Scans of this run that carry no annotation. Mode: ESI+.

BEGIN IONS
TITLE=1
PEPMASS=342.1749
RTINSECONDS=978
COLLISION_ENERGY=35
117.092 19
162.958 78
180.134 2
274.045 18
297.219 2
322.353 1
324.657 100
END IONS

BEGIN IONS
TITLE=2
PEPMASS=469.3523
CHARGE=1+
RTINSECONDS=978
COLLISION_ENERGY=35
202.876 14
219.230 40
235.026 26
254.828 36
291.047 11
299.800 53
305.178 21
305.835 5
306.856 84
316.368 69
322.051 42
324.129 60
332.175 35
340.362 52
350.820 5
354.051 13
363.224 62
371.084 67
384.075 17
386.987 16
389.147 21
398.207 66
412.212 37
421.033 19
423.667 48
425.381 50
433.213 30
437.022 14
438.858 29
444.870 31
451.061 25
452.720 47
453.982 19
457.238 25
460.034 100
460.857 9
END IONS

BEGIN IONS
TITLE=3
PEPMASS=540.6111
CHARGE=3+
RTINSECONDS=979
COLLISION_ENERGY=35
159.190 2
210.226 2
308.411 4
332.792 5
334.215 3
377.560 5
378.254 3
379.113 27
405.137 7
426.045 6
442.605 3
456.335 4
460.583 13
477.208 3
482.793 6
491.146 3
496.397 6
497.997 9
505.848 4
509.695 2
510.566 8
512.164 2
516.969 15
555.976 4
582.646 5
589.144 2
627.324 2
680.521 11
683.370 5
697.031 3
704.353 6
736.765 100
745.587 4
809.026 3
994.651 7
1136.895 7
END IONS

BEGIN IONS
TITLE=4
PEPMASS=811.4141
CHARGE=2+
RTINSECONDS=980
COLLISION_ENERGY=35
308.209 3
421.248 1
439.098 1
456.214 3
538.384 2
555.263 1
665.820 6
666.551 9
667.677 1
671.140 1
680.065 46
681.032 10
722.359 7
723.097 8
728.086 5
736.601 100
737.463 19
780.458 1
788.143 19
789.009 5
792.869 3
793.684 8
794.534 2
801.380 1
802.154 6
994.405 3
995.508 3
1065.503 7
1066.471 5
1136.590 1
1164.554 18
1165.605 9
1166.674 2
1221.543 5
1222.564 5
1223.558 2
END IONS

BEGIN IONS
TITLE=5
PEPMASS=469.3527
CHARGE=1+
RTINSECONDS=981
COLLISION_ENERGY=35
163.166 14
189.068 15
209.122 34
235.109 37
249.011 9
253.287 46
254.100 50
269.074 11
281.164 26
286.139 8
304.174 24
306.110 21
307.130 19
308.327 35
324.275 16
340.211 16
350.736 21
370.394 39
377.006 84
380.127 18
389.022 18
394.376 14
405.209 36
409.133 60
422.840 100
429.021 12
430.373 36
439.026 27
443.833 19
451.309 41
452.184 49
454.251 41
460.835 40
END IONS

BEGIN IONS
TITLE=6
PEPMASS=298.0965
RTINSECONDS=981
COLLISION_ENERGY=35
136.134 100
145.138 2
163.115 7
253.148 5
END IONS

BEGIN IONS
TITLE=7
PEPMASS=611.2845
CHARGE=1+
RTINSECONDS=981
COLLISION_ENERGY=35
174.071 2
192.134 2
193.198 1
195.066 15
196.093 6
197.184 2
224.194 3
236.174 5
237.175 4
337.194 2
349.286 1
354.214 1
365.285 6
366.231 10
367.235 3
368.379 7
369.219 10
370.208 1
381.277 1
397.259 42
398.253 100
399.293 23
404.262 1
414.409 1
435.230 3
436.250 8
437.177 10
438.294 2
448.204 42
449.210 91
450.281 23
561.372 2
578.232 29
579.347 9
592.212 2
593.316 4
END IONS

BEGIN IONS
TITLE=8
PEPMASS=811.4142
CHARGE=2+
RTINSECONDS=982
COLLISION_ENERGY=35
308.269 2
439.206 2
456.293 2
538.260 2
666.126 15
667.092 4
671.717 2
679.584 4
680.200 49
680.988 12
722.737 15
723.522 4
728.107 7
736.328 40
736.964 100
737.922 4
780.353 2
788.211 19
789.034 8
793.519 12
794.327 3
795.008 1
801.387 2
802.129 3
994.398 5
995.492 3
1065.592 6
1066.467 5
1067.709 2
1164.536 13
1165.523 18
1166.527 6
1221.594 5
1222.533 6
1223.599 2
1359.702 2
END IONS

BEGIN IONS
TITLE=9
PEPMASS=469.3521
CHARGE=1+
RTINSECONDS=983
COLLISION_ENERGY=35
201.178 22
259.955 30
271.951 11
290.136 6
305.949 45
320.341 13
323.285 52
331.802 21
337.802 28
362.137 22
375.776 21
377.132 4
389.157 33
391.211 12
394.418 32
405.004 27
410.935 17
424.417 17
425.221 100
428.436 10
451.485 75
454.652 17
459.164 10
END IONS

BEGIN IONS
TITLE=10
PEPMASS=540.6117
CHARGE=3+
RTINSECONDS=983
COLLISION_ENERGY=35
173.246 9
178.860 5
229.115 46
232.067 5
259.217 19
288.395 7
298.494 32
366.273 11
369.125 23
377.090 15
378.059 13
379.135 35
380.457 10
408.869 9
411.094 18
430.983 5
434.107 11
439.227 27
459.947 16
468.953 16
485.968 34
517.971 13
521.849 89
522.453 5
523.555 22
679.910 39
736.363 100
791.385 32
807.813 20
810.333 7
END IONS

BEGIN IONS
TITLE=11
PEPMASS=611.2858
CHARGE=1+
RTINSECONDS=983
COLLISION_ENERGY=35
175.140 2
192.197 2
195.095 16
196.181 7
197.219 1
236.152 7
237.188 5
334.189 2
337.248 3
349.369 2
354.202 2
355.139 2
365.339 6
366.283 9
367.286 5
368.192 7
369.181 10
370.246 3
381.335 2
397.237 41
398.218 100
399.288 30
414.147 2
434.278 2
435.409 3
436.165 6
437.140 16
438.257 3
448.220 46
449.206 99
450.189 34
561.389 2
578.228 31
579.281 13
592.287 3
593.223 6
END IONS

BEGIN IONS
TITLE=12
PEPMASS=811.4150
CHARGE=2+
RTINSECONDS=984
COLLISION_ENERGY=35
308.268 3
439.176 1
456.219 1
538.323 2
609.398 1
626.356 1
665.833 6
666.552 7
671.342 1
679.867 28
680.568 28
714.609 1
722.374 6
723.118 8
727.711 5
728.431 2
736.580 100
737.463 20
780.173 2
788.143 19
788.949 5
793.188 6
793.976 5
801.852 5
994.477 5
995.501 1
1065.488 7
1066.526 6
1136.593 1
1164.539 16
1165.554 10
1166.585 2
1221.625 7
1222.555 5
1223.584 1
1358.569 1
END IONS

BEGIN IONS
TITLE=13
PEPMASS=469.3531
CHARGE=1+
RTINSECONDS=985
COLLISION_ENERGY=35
142.125 11
160.149 19
195.234 5
240.082 34
270.250 10
284.214 33
301.755 13
307.241 59
308.272 40
329.286 7
337.093 9
339.290 10
339.902 6
350.741 14
353.331 20
377.145 46
394.088 24
409.189 6
410.080 9
415.150 11
418.067 28
419.515 100
423.056 75
424.136 60
428.406 10
433.060 12
440.001 20
450.933 82
452.456 9
460.398 45
END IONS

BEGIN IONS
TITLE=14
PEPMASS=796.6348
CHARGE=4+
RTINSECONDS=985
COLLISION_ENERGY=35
490.199 27
590.409 17
601.140 30
615.133 16
619.281 43
690.392 42
703.714 23
719.034 32
754.509 14
757.808 24
759.531 47
762.264 14
768.379 100
774.428 29
777.340 49
781.523 15
783.125 20
825.355 25
826.254 17
832.095 14
849.820 17
856.005 31
862.057 17
864.413 60
865.481 16
898.854 17
921.407 16
931.444 26
932.398 17
938.583 14
975.485 18
993.493 32
994.611 28
1067.706 17
1122.415 22
1160.833 21
END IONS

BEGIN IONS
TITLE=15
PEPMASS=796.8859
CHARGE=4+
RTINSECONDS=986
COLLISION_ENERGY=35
490.330 23
615.073 13
619.284 37
620.486 19
654.542 15
676.226 22
690.339 41
691.535 13
704.458 13
719.155 34
725.161 18
754.556 11
757.665 14
759.596 24
760.566 11
762.152 15
768.579 100
769.502 13
774.421 34
777.425 30
778.588 13
783.723 12
825.166 25
826.121 23
864.400 42
865.312 15
898.978 28
921.800 12
930.714 15
932.095 12
936.696 17
975.468 13
993.396 29
994.753 27
1122.471 13
1160.996 11
END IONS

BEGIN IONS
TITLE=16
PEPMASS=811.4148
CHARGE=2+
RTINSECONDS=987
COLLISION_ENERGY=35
308.260 2
456.385 1
538.298 1
539.323 2
611.607 2
656.834 1
666.157 10
667.003 2
680.222 49
680.950 14
722.705 12
723.519 4
727.812 3
728.508 4
736.708 100
737.462 27
788.215 17
788.920 8
793.212 5
793.978 7
794.986 1
801.736 3
802.417 3
994.502 3
995.506 4
1065.510 5
1066.476 6
1067.394 2
1137.626 1
1164.717 13
1165.667 16
1166.713 5
1221.625 5
1222.632 8
1223.564 3
1358.609 2
END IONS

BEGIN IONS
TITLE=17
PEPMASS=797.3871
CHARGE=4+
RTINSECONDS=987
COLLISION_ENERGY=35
490.291 36
601.393 18
619.437 47
620.531 16
645.263 17
690.456 43
691.382 16
710.634 15
719.052 44
731.493 22
758.126 27
759.714 24
762.391 38
768.626 100
769.605 15
774.357 36
777.349 53
781.410 21
782.136 15
783.336 16
785.390 18
825.370 19
826.296 27
856.179 16
864.360 45
865.479 24
898.902 33
904.862 26
931.615 15
938.320 17
981.299 17
993.354 39
994.483 28
995.326 16
1004.047 20
1122.406 17
END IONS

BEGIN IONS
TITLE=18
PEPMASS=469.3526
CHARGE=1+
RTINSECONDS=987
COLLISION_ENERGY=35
232.979 13
277.299 48
280.997 4
289.308 6
299.809 15
323.221 12
338.205 5
340.018 8
350.108 11
356.905 9
377.235 4
393.901 22
397.313 25
403.744 22
412.304 54
413.270 23
415.260 60
416.133 12
422.658 87
424.776 13
426.784 10
428.207 12
434.453 23
437.116 15
440.676 15
451.005 92
452.036 38
452.738 100
454.389 12
END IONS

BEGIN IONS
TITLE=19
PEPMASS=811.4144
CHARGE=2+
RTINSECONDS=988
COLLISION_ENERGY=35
251.329 1
308.206 2
439.229 1
456.260 2
457.250 1
626.285 2
666.152 12
666.931 3
671.494 1
680.114 51
680.999 10
682.219 1
722.373 6
723.021 10
727.950 5
736.622 100
737.466 23
780.519 1
788.174 16
789.036 3
792.819 2
793.619 6
794.588 1
801.667 7
802.550 2
994.497 3
995.534 3
1065.446 7
1066.448 3
1136.492 1
1164.470 14
1165.491 11
1166.574 4
1221.589 5
1222.539 5
1223.535 2
END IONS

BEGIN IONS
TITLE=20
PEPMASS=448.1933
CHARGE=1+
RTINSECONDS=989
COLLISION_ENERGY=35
216.219 2
230.130 1
259.199 100
277.144 7
284.259 43
301.123 66
302.038 10
319.199 32
363.203 2
385.065 2
388.174 8
402.255 5
406.197 43
413.151 5
430.194 43
431.174 12
END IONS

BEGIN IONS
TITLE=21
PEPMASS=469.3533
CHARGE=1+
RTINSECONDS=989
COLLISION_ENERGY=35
226.027 11
257.045 3
268.242 6
294.107 3
298.247 19
303.069 15
308.180 16
311.821 4
324.889 10
341.117 29
347.843 6
349.225 7
355.035 17
357.143 6
370.877 8
379.000 33
388.300 7
395.353 7
405.445 21
409.154 5
410.017 5
412.236 5
422.914 15
424.238 35
425.374 12
428.274 20
433.468 11
435.832 3
451.374 100
452.553 58
453.304 30
460.550 25
END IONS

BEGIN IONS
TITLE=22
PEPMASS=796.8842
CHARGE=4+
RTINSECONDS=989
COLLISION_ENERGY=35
490.352 44
601.139 23
614.719 23
619.279 69
620.349 30
690.421 67
704.600 41
719.126 60
720.054 29
758.751 25
759.623 43
760.513 35
768.208 77
768.820 98
769.472 30
774.351 66
777.472 68
781.424 46
783.354 22
817.210 26
820.043 24
825.212 43
826.025 28
850.186 28
861.885 39
864.454 100
865.559 26
886.883 23
904.632 32
932.304 27
937.095 24
938.635 25
986.633 24
993.468 86
994.587 36
1535.580 34
END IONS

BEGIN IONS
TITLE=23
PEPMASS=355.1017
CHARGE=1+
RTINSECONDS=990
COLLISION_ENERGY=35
145.134 4
163.084 100
END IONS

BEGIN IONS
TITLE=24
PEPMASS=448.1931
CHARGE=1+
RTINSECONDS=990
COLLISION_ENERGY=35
216.142 1
230.102 2
259.118 100
260.101 1
277.251 11
284.097 51
301.183 63
302.154 10
319.134 30
363.212 2
385.149 1
386.325 1
388.222 6
402.179 5
406.197 49
413.094 6
430.172 48
431.219 13
END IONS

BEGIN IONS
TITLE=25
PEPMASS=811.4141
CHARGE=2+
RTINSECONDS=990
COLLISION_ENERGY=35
308.196 3
421.290 1
456.192 3
538.243 2
657.524 1
666.126 15
667.140 3
670.924 1
671.948 2
679.815 21
680.569 43
714.165 1
722.308 6
723.045 11
727.794 3
728.563 2
736.650 100
737.472 27
780.470 1
787.913 7
788.552 19
793.309 7
794.159 5
795.275 1
801.782 4
994.388 2
995.514 4
1065.426 7
1066.527 6
1067.475 1
1164.580 15
1165.565 13
1166.658 5
1221.632 5
1222.629 5
1223.567 2
END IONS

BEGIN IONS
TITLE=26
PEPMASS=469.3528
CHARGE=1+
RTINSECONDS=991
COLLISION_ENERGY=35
181.210 14
204.988 17
215.054 11
237.076 13
245.996 6
269.309 21
293.267 22
308.349 4
339.269 11
340.316 58
347.963 56
349.126 10
352.976 30
364.417 60
377.006 8
379.110 45
396.974 17
406.048 4
409.233 45
410.049 9
413.328 17
423.019 38
424.171 26
428.260 45
433.021 65
438.967 15
451.238 100
452.309 25
453.024 14
453.879 13
END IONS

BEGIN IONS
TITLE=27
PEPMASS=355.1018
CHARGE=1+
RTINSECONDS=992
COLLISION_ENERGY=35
145.029 4
163.083 100
END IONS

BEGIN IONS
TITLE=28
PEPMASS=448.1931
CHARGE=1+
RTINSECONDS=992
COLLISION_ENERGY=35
230.268 2
259.161 100
277.231 10
284.170 53
301.176 73
302.175 8
319.195 31
385.144 2
388.279 6
402.233 5
406.300 48
413.166 5
430.223 46
431.195 13
END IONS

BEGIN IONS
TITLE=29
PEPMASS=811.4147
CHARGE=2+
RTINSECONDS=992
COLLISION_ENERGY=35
308.305 3
421.545 1
456.285 2
538.431 1
555.264 1
609.091 2
666.115 10
666.849 3
671.317 1
680.131 37
681.007 11
722.747 12
723.447 3
727.317 2
728.139 4
736.855 100
737.934 3
788.290 13
788.964 5
793.721 7
794.437 2
801.733 3
802.506 1
994.511 3
995.489 3
1065.498 5
1066.449 4
1067.446 2
1164.559 10
1165.560 11
1166.513 4
1221.588 3
1222.558 5
1223.644 2
END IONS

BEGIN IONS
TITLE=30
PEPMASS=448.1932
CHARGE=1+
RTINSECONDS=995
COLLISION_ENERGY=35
216.178 2
259.129 100
260.227 1
277.219 8
284.132 46
301.205 70
302.221 8
319.222 29
363.193 1
385.117 2
388.244 11
402.087 5
406.149 46
413.202 4
430.185 44
431.135 14
END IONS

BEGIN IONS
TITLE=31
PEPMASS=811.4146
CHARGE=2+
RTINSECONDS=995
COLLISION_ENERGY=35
308.224 3
439.393 1
456.306 1
538.261 2
555.377 1
609.278 1
626.320 1
657.516 1
665.803 7
666.527 9
671.035 2
680.046 47
680.967 9
682.083 1
722.659 11
723.499 3
727.331 2
728.139 4
736.620 100
737.460 20
788.154 15
789.022 5
792.782 3
793.623 8
801.685 6
994.501 3
995.579 2
1065.485 7
1066.509 4
1067.587 1
1164.551 15
1165.542 11
1166.645 3
1221.638 6
1222.598 5
1223.590 1
END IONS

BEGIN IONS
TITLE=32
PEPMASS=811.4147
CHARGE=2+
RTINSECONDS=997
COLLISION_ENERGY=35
308.213 2
421.256 1
439.222 1
456.188 2
538.190 1
555.268 2
626.313 1
665.837 8
666.591 8
671.489 2
680.054 46
681.076 7
722.713 12
723.468 2
727.675 5
728.554 2
736.608 100
737.450 17
780.299 2
788.124 18
788.901 4
792.762 2
793.591 8
794.427 2
801.780 5
994.459 4
995.482 2
1065.511 9
1066.508 4
1164.565 16
1165.595 10
1166.530 3
1221.600 7
1222.572 5
1223.605 1
1358.547 1
END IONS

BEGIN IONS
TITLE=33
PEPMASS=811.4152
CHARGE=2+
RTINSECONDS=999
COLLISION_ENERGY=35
308.194 4
439.223 3
456.140 2
538.060 2
666.067 15
667.056 4
671.587 3
680.132 58
680.915 17
688.562 2
722.629 15
723.488 4
727.566 7
728.427 4
736.348 55
737.024 100
738.027 7
780.483 1
788.073 30
788.920 5
793.168 9
793.965 9
801.896 9
994.473 5
995.628 3
1065.454 7
1066.559 6
1067.477 3
1137.404 2
1164.489 16
1165.552 16
1166.659 5
1221.591 6
1222.593 8
1223.483 2
1358.864 2
END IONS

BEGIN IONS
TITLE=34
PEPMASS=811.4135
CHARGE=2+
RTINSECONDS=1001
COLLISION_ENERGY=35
308.233 3
421.260 2
439.152 1
456.249 1
538.310 2
666.167 13
666.919 3
671.127 2
680.115 43
680.970 11
722.685 11
723.468 3
727.694 3
728.605 3
736.655 100
737.448 23
738.126 2
779.819 1
780.425 2
788.130 18
788.999 5
793.261 8
793.959 3
801.714 7
994.530 5
995.498 2
1065.494 7
1066.433 5
1067.534 1
1137.774 1
1164.532 16
1165.553 15
1166.694 3
1221.611 6
1222.558 6
1223.549 3
END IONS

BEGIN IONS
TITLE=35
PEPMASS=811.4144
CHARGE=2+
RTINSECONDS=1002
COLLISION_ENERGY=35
308.162 3
421.305 1
440.184 1
538.296 3
665.826 4
666.496 15
671.557 1
680.166 57
681.031 12
722.382 8
723.082 11
727.743 3
728.415 3
736.703 100
737.422 24
738.085 2
764.447 1
788.252 14
788.892 9
793.347 7
794.107 4
795.112 1
802.095 6
994.461 3
995.476 3
1038.671 1
1065.524 7
1066.567 5
1067.440 2
1164.485 10
1165.555 17
1166.535 4
1182.316 1
1221.647 4
1222.585 9
1223.633 2
END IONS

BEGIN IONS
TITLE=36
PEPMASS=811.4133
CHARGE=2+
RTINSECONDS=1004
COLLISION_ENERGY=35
439.196 2
456.180 2
457.145 2
538.474 2
555.221 3
611.776 2
666.196 8
666.911 6
671.444 3
679.782 14
680.428 44
681.397 3
722.872 13
728.124 9
736.810 100
737.501 26
738.297 2
779.503 2
787.971 3
788.600 22
789.562 2
793.243 6
794.016 8
801.849 4
802.634 2
994.574 3
995.475 3
1065.657 5
1066.571 7
1067.673 2
1164.602 10
1165.578 19
1166.657 4
1221.805 3
1222.648 8
1223.621 2
END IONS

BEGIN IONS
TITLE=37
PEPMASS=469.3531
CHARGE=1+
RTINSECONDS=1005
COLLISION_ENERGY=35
156.064 35
166.205 22
173.193 67
201.173 12
225.149 11
249.163 19
250.958 8
253.099 28
260.014 12
269.246 22
270.183 19
286.979 6
289.087 35
305.218 36
307.980 32
320.282 21
323.256 38
338.076 28
350.810 8
356.257 46
378.911 90
396.249 26
397.023 65
405.938 29
408.114 24
409.129 5
414.868 31
421.114 6
424.091 29
425.315 21
441.449 6
451.130 100
451.750 72
453.286 24
456.797 68
457.672 19
END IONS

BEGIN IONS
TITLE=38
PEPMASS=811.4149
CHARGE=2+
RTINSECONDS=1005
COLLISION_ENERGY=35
308.166 3
439.174 1
456.134 2
555.303 2
626.341 2
665.832 7
666.501 11
671.451 2
672.171 1
679.890 22
680.530 37
681.469 2
682.448 1
722.723 15
723.480 5
727.738 3
728.633 4
736.682 100
737.472 26
788.225 14
789.025 6
793.565 11
794.602 2
801.974 5
994.470 3
995.474 3
1065.562 6
1066.439 5
1067.531 3
1136.500 1
1164.467 13
1165.536 17
1166.632 4
1221.605 5
1222.526 6
1223.553 3
END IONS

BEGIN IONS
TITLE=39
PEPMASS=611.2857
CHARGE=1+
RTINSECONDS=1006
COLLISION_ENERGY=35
174.152 3
175.177 1
195.129 13
196.189 6
197.157 1
224.097 2
236.199 7
237.164 5
336.375 2
337.376 2
349.196 2
365.230 6
366.234 12
367.323 5
368.233 5
369.237 10
370.214 3
381.357 2
397.310 42
398.273 92
399.269 30
414.251 2
435.244 2
436.156 8
437.188 13
438.230 5
448.236 41
449.205 100
450.267 33
561.299 2
577.592 2
578.315 26
579.344 14
592.217 4
593.209 5
594.365 1
END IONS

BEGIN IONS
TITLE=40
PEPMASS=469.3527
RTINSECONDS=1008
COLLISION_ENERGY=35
166.142 7
243.240 6
253.111 21
259.091 18
270.107 6
271.052 8
277.124 16
310.171 13
320.181 42
323.100 17
325.394 9
330.114 19
338.137 81
339.872 22
344.120 19
351.057 17
356.195 62
357.115 21
364.902 32
372.192 12
378.419 28
379.220 10
384.990 9
387.046 10
399.145 9
401.017 6
407.486 14
409.221 12
414.034 30
423.144 40
428.083 20
432.453 49
433.129 38
440.755 63
451.417 100
460.898 8
END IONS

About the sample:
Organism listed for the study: Brassica oleracea var. capitata
Mass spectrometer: LTQ-FT (Thermo Fisher Scientific)
This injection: cultivar: Satsukiou; tissue: leaf; organism: Brassica oleracea var. capitata
Title: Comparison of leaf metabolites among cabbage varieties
